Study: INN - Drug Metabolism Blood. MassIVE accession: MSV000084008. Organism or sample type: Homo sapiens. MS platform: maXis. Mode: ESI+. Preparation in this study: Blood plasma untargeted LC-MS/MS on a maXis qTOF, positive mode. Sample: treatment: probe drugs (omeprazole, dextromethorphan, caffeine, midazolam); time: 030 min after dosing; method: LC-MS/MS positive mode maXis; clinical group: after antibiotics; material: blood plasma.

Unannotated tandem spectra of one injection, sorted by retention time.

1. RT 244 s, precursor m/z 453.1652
strong (>30%): 453.1638
medium (5-30%): 82.9429 244.9029 297.9307 312.2604 331.1565 385.9907 404.8068 425.0421

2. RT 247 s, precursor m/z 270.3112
strong (>30%): 80.9478 183.1281 186.2175 187.2225 232.9261 253.1795

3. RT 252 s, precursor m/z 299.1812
strong (>30%): 299.1822
medium (5-30%): 151.1501 177.9303 210.1114 253.1809
weak (<5%): 83.0201 232.9228 243.8618 282.2760

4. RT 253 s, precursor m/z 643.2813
strong (>30%): 265.0129 497.1537 558.9007 643.2893
medium (5-30%): 205.2284 210.9264 263.2882 266.1128 271.3196 283.0116 333.0051 369.0635 444.7550 464.2132 466.9068 482.2292 494.7348 523.8174 524.7762 525.1670 528.9374 580.9538 583.7069 601.0491 627.2878 641.2704

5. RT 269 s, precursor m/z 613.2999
strong (>30%): 313.1525 611.2828
medium (5-30%): 169.0916 179.8839 197.0966 240.1291 297.0174 312.1471 312.9633 313.8047 314.1616 318.2275 370.8839 372.7264 381.1584 406.8430 430.8681 432.7285 452.8854 490.2406 501.0915 515.4789 534.2755 550.9769 568.0155 591.0384 610.4670 611.4825

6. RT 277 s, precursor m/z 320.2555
strong (>30%): 320.2542
medium (5-30%): 135.0060 213.9400 261.0739 318.2049

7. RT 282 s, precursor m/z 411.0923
strong (>30%): 411.0898
medium (5-30%): 97.0991 152.1097 211.0739 243.1710 261.0927 279.2365 281.0984 281.1421 297.0699 309.1521 327.2729 345.2502 349.3152 353.2931 359.2891
weak (<5%): 83.0186

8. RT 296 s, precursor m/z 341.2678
strong (>30%): 341.2670
medium (5-30%): 85.1001 216.0710 298.0291 339.2249

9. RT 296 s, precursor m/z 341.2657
strong (>30%): 341.2639
medium (5-30%): 119.0847 167.9938 174.9872 203.0177

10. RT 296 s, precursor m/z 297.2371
strong (>30%): 297.2363
medium (5-30%): 75.0266 155.1414 226.1814 235.2174 237.0608 257.1551 263.2348 295.2126

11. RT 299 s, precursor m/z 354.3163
strong (>30%): 313.2910 331.2994
medium (5-30%): 75.0243 83.0202 111.0628 115.0533 117.0693 123.1149 127.0933 131.0857 136.0833 148.0840 163.1122 189.0306 222.0833 238.8552 261.2243 271.2382 293.2430 310.3452 313.2511 314.2566 327.1983 332.2986 333.2983 349.3119 352.3186 354.3210

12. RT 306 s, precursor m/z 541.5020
strong (>30%): 541.5010
medium (5-30%): 128.9524 193.0488 203.1427 263.0528 273.1801 308.0689 313.2816 316.3051 423.2404 427.2228 429.3004 445.0038 457.8964 461.1755 503.0323 506.2435 507.3025 509.2067
weak (<5%): 196.8624 386.3167 481.2800 505.2863 524.5026 527.3607 539.3583
